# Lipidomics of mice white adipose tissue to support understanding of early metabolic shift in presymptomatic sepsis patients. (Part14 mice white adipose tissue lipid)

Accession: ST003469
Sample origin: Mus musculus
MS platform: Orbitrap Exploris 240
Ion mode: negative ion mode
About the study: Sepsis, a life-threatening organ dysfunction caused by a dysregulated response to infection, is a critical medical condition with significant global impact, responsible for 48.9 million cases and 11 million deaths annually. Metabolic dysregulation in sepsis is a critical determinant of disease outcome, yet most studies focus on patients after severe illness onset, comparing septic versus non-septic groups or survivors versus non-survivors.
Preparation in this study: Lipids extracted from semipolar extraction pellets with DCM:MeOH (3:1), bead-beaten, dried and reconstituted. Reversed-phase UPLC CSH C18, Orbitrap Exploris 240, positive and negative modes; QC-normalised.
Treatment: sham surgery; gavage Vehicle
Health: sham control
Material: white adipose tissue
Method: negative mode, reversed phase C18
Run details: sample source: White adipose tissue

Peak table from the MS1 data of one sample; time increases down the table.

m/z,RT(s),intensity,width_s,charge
339.074,45,5.9e5,3,-
315.058,45,5.4e5,3,-
420.250,45,4.2e5,3,-
578.034,45,3.9e5,3,-
351.034,45,3.9e5,3,-
322.982,45,3.7e5,5,-
493.242,45,3.5e5,11,-
373.044,45,3.3e5,4,-
325.968,45,3.2e5,3,-
400.972,45,3.1e5,5,-
429.050,45,2.9e5,4,-
421.226,45,2.7e5,3,-
395.005,45,2.7e5,3,-
317.037,45,2.4e5,3,-
670.251,45,2.3e5,5,-
269.131,45,2.1e5,6,-
529.166,45,2.0e5,4,-
486.882,45,1.9e5,5,-
397.002,45,1.9e5,3,-
295.091,45,1.8e5,3,-
353.031,45,1.6e5,3,-
310.870,45,1.6e5,9,-
433.964,45,1.3e6,5,1
423.936,45,1.0e6,5,1
203.087,45,1.0e6,8,-
226.007,45,5.6e5,3,-
241.057,45,5.4e5,4,-
338.984,45,4.9e5,5,-
339.056,45,4.5e5,3,-
329.029,45,3.4e5,5,-
227.004,45,3.2e5,3,-
502.859,45,3.1e5,22,-
203.074,45,3.0e5,7,-
417.961,45,2.8e5,9,-
476.011,45,2.8e5,3,-
427.990,45,2.2e5,7,-
375.024,45,1.6e5,5,-
530.042,46,1.2e6,4,1
431.026,46,1.0e6,6,1
381.987,46,9.5e5,5,1
321.982,46,9.5e5,5,-
240.059,46,6.1e5,4,-
327.034,46,5.8e5,5,-
405.011,46,5.7e5,5,1
459.980,46,5.5e5,3,1
610.035,46,4.3e5,5,1
398.036,46,2.8e5,5,-
434.872,46,2.5e5,77,-
465.983,46,1.7e5,5,-
201.071,46,1.7e5,11,-
371.958,47,1.1e6,5,1
265.148,47,6.9e5,4,-
377.946,47,6.9e5,5,-
396.959,47,6.5e5,5,-
449.951,47,6.1e5,6,1
328.955,47,6.1e5,5,-
399.035,47,5.5e5,6,1
451.969,47,4.4e5,5,-
299.026,47,3.1e5,5,-
365.090,47,2.9e5,4,-
261.115,47,2.7e5,4,-
330.953,47,2.0e5,5,-
475.197,47,1.8e5,4,-
369.081,47,1.5e5,4,-
367.918,47,8.7e5,4,1
361.929,47,2.8e5,6,-
423.016,47,2.3e5,4,-
386.931,47,2.1e5,7,-
339.992,47,2.0e5,6,-
441.940,47,1.8e5,5,-
297.153,48,5.1e5,6,-
293.087,48,2.6e5,5,-
549.090,49,1.3e6,3,1
576.048,49,4.8e5,2,-
393.961,49,2.4e5,4,-
230.766,49,1.8e5,13,-
818.110,49,1.0e6,2,1
603.991,49,1.0e6,3,1
459.039,49,8.3e5,8,1
371.066,49,7.9e5,5,1
285.065,49,6.7e5,3,-
415.086,49,6.1e5,3,1
451.016,49,5.9e5,3,1
622.052,49,5.6e5,3,1
413.923,49,5.6e5,4,1
612.024,49,5.1e5,3,-
469.941,49,4.9e5,4,-
283.067,49,4.4e5,3,-
403.895,49,4.3e5,4,-
417.046,49,3.5e5,4,-
607.987,49,3.1e5,3,-
434.010,49,2.8e5,4,-
513.941,49,2.7e5,7,-
367.987,49,2.5e5,3,-
596.054,49,2.3e5,3,-
471.938,49,2.3e5,3,-
444.040,49,2.3e5,3,-
429.987,50,1.2e6,4,1
399.901,50,1.1e6,4,1
401.993,50,5.4e5,4,-
